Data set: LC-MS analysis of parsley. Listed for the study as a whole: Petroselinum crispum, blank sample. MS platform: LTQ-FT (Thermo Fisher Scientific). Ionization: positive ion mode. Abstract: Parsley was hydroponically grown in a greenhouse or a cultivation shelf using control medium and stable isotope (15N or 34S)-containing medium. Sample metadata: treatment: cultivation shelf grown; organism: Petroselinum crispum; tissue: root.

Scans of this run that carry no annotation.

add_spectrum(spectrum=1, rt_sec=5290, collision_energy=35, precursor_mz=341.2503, peak_list=[(323.282, 100), (305.320, 5), (299.207, 4), (295.204, 3), (277.327, 1), (259.200, 2), (245.230, 3), (209.124, 1), (197.199, 1), (187.143, 2), (183.117, 2), (181.111, 2), (173.099, 1), (169.052, 2), (158.923, 2), (157.080, 1), (149.182, 2), (142.998, 1), (135.019, 4), (121.118, 3), (109.092, 2), (107.088, 2)])

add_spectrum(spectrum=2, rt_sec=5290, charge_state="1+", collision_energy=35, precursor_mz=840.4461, peak_list=[(823.417, 2), (822.492, 5), (821.536, 2), (765.379, 3), (710.291, 1), (693.580, 2), (690.869, 2), (598.423, 100), (576.325, 3), (534.456, 1), (523.238, 2), (464.384, 1), (447.545, 7), (346.209, 3), (334.196, 17), (309.200, 2)])

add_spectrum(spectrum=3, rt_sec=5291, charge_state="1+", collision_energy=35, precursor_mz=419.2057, peak_list=[(404.413, 8), (403.298, 100), (402.315, 27), (393.322, 9), (389.071, 6), (375.175, 11), (363.345, 11), (362.709, 7), (361.272, 13), (360.273, 9), (358.977, 6), (307.158, 9), (278.982, 6), (256.889, 6), (255.052, 18), (233.046, 9), (232.063, 20), (231.072, 12), (227.255, 6), (170.109, 7), (152.021, 7), (150.967, 17)])

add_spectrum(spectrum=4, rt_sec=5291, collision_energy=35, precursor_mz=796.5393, peak_list=[(779.280, 100), (778.419, 14), (764.772, 19), (750.162, 11), (691.216, 7), (667.323, 25), (649.372, 6), (647.206, 7), (584.550, 11), (583.651, 7), (566.441, 7), (563.486, 11), (553.718, 6), (548.200, 15), (515.170, 8), (485.384, 11), (409.464, 6), (321.076, 11), (298.983, 10), (277.275, 17), (235.290, 6), (233.164, 10)])

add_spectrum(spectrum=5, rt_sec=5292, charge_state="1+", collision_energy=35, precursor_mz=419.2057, peak_list=[(401.249, 100), (391.296, 1), (323.152, 1), (255.118, 3), (231.001, 21), (207.233, 2), (169.046, 5), (151.026, 11)])

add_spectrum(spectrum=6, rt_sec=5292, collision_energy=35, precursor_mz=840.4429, peak_list=[(822.497, 7), (821.574, 1), (765.661, 3), (737.586, 1), (598.395, 100), (592.468, 1), (576.355, 8), (548.353, 1), (534.424, 2), (523.587, 2), (516.434, 1), (447.414, 9), (405.476, 2), (377.266, 1), (346.234, 5), (334.342, 13), (292.211, 2), (265.220, 2)])

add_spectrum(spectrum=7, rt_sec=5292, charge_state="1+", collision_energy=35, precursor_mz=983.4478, peak_list=[(965.646, 100), (965.041, 49), (921.570, 14), (919.685, 6), (854.462, 13), (853.731, 12), (836.474, 46), (835.841, 14), (818.525, 70), (707.613, 7), (691.322, 15), (689.454, 5), (576.416, 7), (562.377, 34), (544.329, 15), (517.890, 6), (498.056, 5), (493.182, 7), (455.254, 5), (360.271, 7), (354.271, 5), (318.780, 5)])

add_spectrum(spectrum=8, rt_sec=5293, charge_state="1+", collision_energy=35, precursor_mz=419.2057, peak_list=[(404.319, 5), (403.345, 100), (402.310, 28), (393.480, 5), (392.727, 5), (375.275, 10), (365.212, 5), (363.256, 20), (361.356, 12), (359.194, 5), (321.266, 6), (307.202, 12), (295.293, 9), (277.314, 6), (263.300, 6), (255.060, 10), (251.268, 5), (231.998, 9), (231.087, 11), (191.051, 5), (152.013, 5), (151.047, 14)])

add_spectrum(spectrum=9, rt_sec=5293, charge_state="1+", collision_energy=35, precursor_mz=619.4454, peak_list=[(601.506, 5), (600.694, 6), (587.454, 12), (586.436, 30), (583.370, 2), (559.384, 3), (558.651, 2), (545.094, 1), (531.528, 1), (489.469, 2), (463.257, 1), (446.544, 2), (438.491, 2), (425.307, 9), (423.176, 1), (411.387, 3), (410.109, 3), (409.302, 100), (392.302, 2), (391.327, 3), (365.391, 1), (221.111, 2)])

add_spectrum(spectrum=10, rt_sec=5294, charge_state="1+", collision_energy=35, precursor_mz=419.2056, peak_list=[(401.252, 100), (391.359, 1), (373.329, 1), (359.417, 1), (307.235, 2), (255.056, 4), (249.164, 1), (231.074, 23), (207.116, 2), (189.196, 2), (169.015, 5), (151.003, 12)])

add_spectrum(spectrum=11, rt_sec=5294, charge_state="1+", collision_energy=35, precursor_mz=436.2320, peak_list=[(419.137, 100), (418.378, 17), (417.306, 6), (401.353, 28), (377.453, 1), (351.174, 1), (267.226, 5), (241.158, 1), (231.133, 2)])

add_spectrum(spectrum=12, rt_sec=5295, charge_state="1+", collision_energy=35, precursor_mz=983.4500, peak_list=[(965.520, 100), (964.674, 9), (947.126, 9), (921.660, 12), (854.271, 19), (836.544, 50), (818.497, 56), (784.544, 4), (691.377, 11), (594.426, 5), (562.414, 41), (560.326, 5), (544.326, 10), (542.557, 7), (516.348, 4), (498.176, 5), (493.213, 10), (491.341, 7), (473.487, 5), (445.385, 5), (404.334, 6), (320.041, 5)])

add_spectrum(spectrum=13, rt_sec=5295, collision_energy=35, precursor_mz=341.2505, peak_list=[(323.263, 100), (313.352, 2), (305.251, 6), (299.227, 4), (295.309, 2), (271.177, 1), (259.249, 3), (256.259, 2), (253.123, 2), (245.251, 1), (191.034, 2), (187.087, 4), (183.105, 3), (181.091, 1), (173.080, 3), (169.012, 2), (165.090, 2), (157.090, 2), (149.117, 2), (142.939, 2), (135.111, 4), (121.106, 5)])

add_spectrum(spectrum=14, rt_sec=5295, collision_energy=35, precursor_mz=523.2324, peak_list=[(505.370, 92), (504.435, 100), (493.310, 17), (491.388, 18), (487.595, 10), (479.439, 22), (477.403, 19), (463.508, 27), (461.412, 11), (430.340, 13), (423.399, 12), (409.165, 12), (405.294, 17), (363.069, 14), (351.039, 13), (349.287, 13), (339.305, 10), (338.387, 36), (337.346, 52), (311.305, 25), (184.037, 13), (177.111, 65)])

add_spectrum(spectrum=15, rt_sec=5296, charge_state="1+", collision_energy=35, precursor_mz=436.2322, peak_list=[(418.916, 100), (417.314, 7), (404.362, 1), (401.304, 25), (377.345, 2), (351.301, 1), (333.030, 1), (267.188, 4), (241.114, 1), (231.140, 2)])

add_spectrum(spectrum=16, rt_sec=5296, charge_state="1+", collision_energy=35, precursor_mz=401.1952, peak_list=[(384.237, 34), (383.168, 100), (355.272, 44), (339.237, 53), (331.202, 44), (317.134, 71), (313.190, 100), (303.120, 41), (283.198, 42), (263.022, 25), (255.183, 25), (243.160, 58), (229.148, 43), (225.240, 42), (215.177, 33), (211.143, 43), (183.081, 25), (169.027, 52), (167.053, 31), (155.059, 76), (153.056, 30), (141.034, 46)])

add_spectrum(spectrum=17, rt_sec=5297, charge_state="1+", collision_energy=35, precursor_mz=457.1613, peak_list=[(447.445, 10), (439.372, 100), (438.284, 44), (428.364, 23), (427.449, 30), (421.282, 56), (415.667, 11), (410.979, 16), (409.491, 10), (403.316, 83), (396.331, 15), (383.321, 9), (369.204, 11), (313.306, 8), (275.122, 15), (273.100, 8), (263.017, 22), (255.199, 7), (247.185, 9), (229.160, 9), (215.216, 8), (201.165, 7)])

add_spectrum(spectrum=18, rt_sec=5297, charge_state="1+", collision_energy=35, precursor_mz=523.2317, peak_list=[(506.539, 14), (505.344, 100), (504.386, 88), (465.365, 15), (462.812, 15), (461.832, 14), (439.421, 8), (438.397, 9), (434.884, 9), (423.236, 12), (381.286, 9), (379.456, 13), (351.211, 16), (338.414, 33), (337.325, 51), (329.229, 16), (322.743, 10), (311.074, 11), (263.276, 8), (254.969, 8), (184.107, 13), (176.980, 56)])

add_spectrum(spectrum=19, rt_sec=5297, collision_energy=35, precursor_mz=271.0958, peak_list=[(256.127, 1), (254.098, 4), (253.088, 9), (243.209, 1), (242.232, 1), (235.072, 2), (229.141, 3), (225.129, 1), (215.113, 2), (203.042, 100), (153.099, 2)])

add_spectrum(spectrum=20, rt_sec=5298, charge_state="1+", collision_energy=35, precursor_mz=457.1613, peak_list=[(448.869, 10), (448.128, 15), (439.292, 100), (438.265, 40), (429.518, 10), (421.342, 89), (410.488, 10), (403.312, 81), (383.289, 10), (375.266, 9), (369.235, 14), (349.255, 9), (340.777, 12), (339.347, 10), (327.255, 17), (298.146, 11), (288.332, 9), (287.338, 9), (267.149, 10), (263.164, 12), (247.142, 10), (201.161, 12)])

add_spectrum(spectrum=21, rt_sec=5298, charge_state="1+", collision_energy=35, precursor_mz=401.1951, peak_list=[(384.235, 43), (383.169, 98), (355.231, 39), (339.259, 42), (331.232, 44), (317.165, 74), (314.296, 28), (313.191, 100), (303.132, 42), (283.216, 45), (243.139, 62), (229.131, 42), (225.138, 35), (215.216, 38), (213.138, 26), (211.149, 42), (169.076, 59), (167.098, 26), (155.034, 78), (153.008, 25), (145.103, 26), (140.965, 44)])

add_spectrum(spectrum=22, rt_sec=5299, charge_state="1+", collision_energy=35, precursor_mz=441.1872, peak_list=[(431.366, 5), (423.296, 100), (422.414, 30), (413.453, 6), (412.414, 5), (405.275, 12), (395.470, 7), (385.379, 5), (383.357, 5), (381.178, 21), (367.713, 19), (365.661, 5), (353.311, 6), (311.248, 6), (303.251, 14), (295.370, 4), (283.172, 6), (267.096, 5), (253.162, 10), (251.009, 5), (248.161, 4), (198.977, 11)])

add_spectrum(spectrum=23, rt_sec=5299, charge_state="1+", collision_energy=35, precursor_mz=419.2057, peak_list=[(403.188, 8), (402.242, 100), (401.231, 38), (391.201, 9), (383.309, 4), (374.192, 5), (363.363, 7), (361.276, 9), (360.279, 6), (359.235, 5), (335.273, 4), (301.298, 4), (273.184, 4), (255.071, 8), (247.034, 4), (232.106, 13), (231.024, 39), (207.165, 7), (189.156, 5), (168.932, 13), (151.946, 7), (151.115, 40)])

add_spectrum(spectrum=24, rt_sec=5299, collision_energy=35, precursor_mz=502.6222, peak_list=[(485.392, 51), (484.354, 100), (479.908, 10), (475.525, 13), (473.763, 16), (472.429, 12), (470.118, 11), (466.545, 14), (459.333, 20), (456.185, 15), (453.056, 12), (445.316, 27), (444.377, 17), (443.229, 36), (441.448, 11), (438.951, 18), (429.381, 12), (425.186, 12), (403.005, 12), (401.391, 13), (395.334, 10), (282.105, 10)])

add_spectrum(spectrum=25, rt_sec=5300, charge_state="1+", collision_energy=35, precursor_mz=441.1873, peak_list=[(424.341, 11), (423.328, 100), (422.503, 41), (405.328, 6), (397.270, 12), (395.275, 16), (385.657, 7), (383.281, 8), (381.233, 20), (379.156, 6), (377.439, 8), (368.050, 9), (367.285, 13), (353.186, 8), (314.235, 7), (311.127, 7), (303.149, 11), (299.156, 9), (295.051, 7), (248.136, 7), (199.077, 9), (193.118, 6)])

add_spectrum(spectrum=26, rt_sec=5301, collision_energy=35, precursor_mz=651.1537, peak_list=[(634.506, 2), (633.565, 8), (632.534, 10), (618.407, 3), (616.204, 2), (615.232, 3), (591.447, 2), (590.473, 2), (588.467, 2), (565.179, 4), (563.297, 2), (519.167, 77), (508.823, 2), (501.292, 2), (475.240, 4), (439.417, 2), (433.098, 6), (409.352, 4), (408.179, 2), (403.289, 3), (313.067, 2), (271.121, 100)])

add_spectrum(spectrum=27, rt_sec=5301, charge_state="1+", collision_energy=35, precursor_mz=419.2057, peak_list=[(403.327, 8), (402.274, 100), (401.315, 38), (391.363, 4), (378.451, 4), (373.255, 5), (361.325, 5), (360.390, 5), (359.295, 6), (357.001, 7), (345.295, 4), (319.329, 4), (280.853, 4), (273.004, 5), (263.183, 6), (255.179, 6), (232.014, 5), (230.928, 26), (221.062, 5), (189.114, 5), (168.993, 8), (151.092, 12)])

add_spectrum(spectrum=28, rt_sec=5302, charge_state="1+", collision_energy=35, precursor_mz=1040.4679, peak_list=[(1022.618, 100), (1021.985, 50), (1004.623, 10), (978.851, 14), (965.079, 12), (911.678, 19), (910.880, 13), (893.493, 78), (892.418, 8), (875.567, 52), (772.984, 8), (748.360, 35), (730.632, 14), (619.405, 23), (601.498, 55), (567.462, 9), (544.255, 8), (457.273, 11), (404.424, 24), (403.290, 13), (351.131, 8), (336.328, 8)])

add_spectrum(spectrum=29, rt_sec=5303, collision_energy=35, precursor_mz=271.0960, peak_list=[(254.147, 4), (253.145, 7), (243.131, 2), (235.145, 2), (229.149, 3), (215.120, 2), (203.091, 100), (152.937, 2)])

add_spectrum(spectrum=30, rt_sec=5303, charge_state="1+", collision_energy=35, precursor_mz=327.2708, peak_list=[(310.259, 100), (309.240, 90), (299.283, 5), (292.308, 6), (291.315, 4), (250.291, 7), (249.187, 10), (234.066, 5), (229.144, 4), (228.128, 7), (227.139, 6), (215.999, 8), (214.139, 5), (213.166, 7), (155.056, 5), (153.076, 4), (143.058, 5), (141.028, 4), (131.157, 4), (128.965, 6), (110.996, 4), (97.099, 4)])
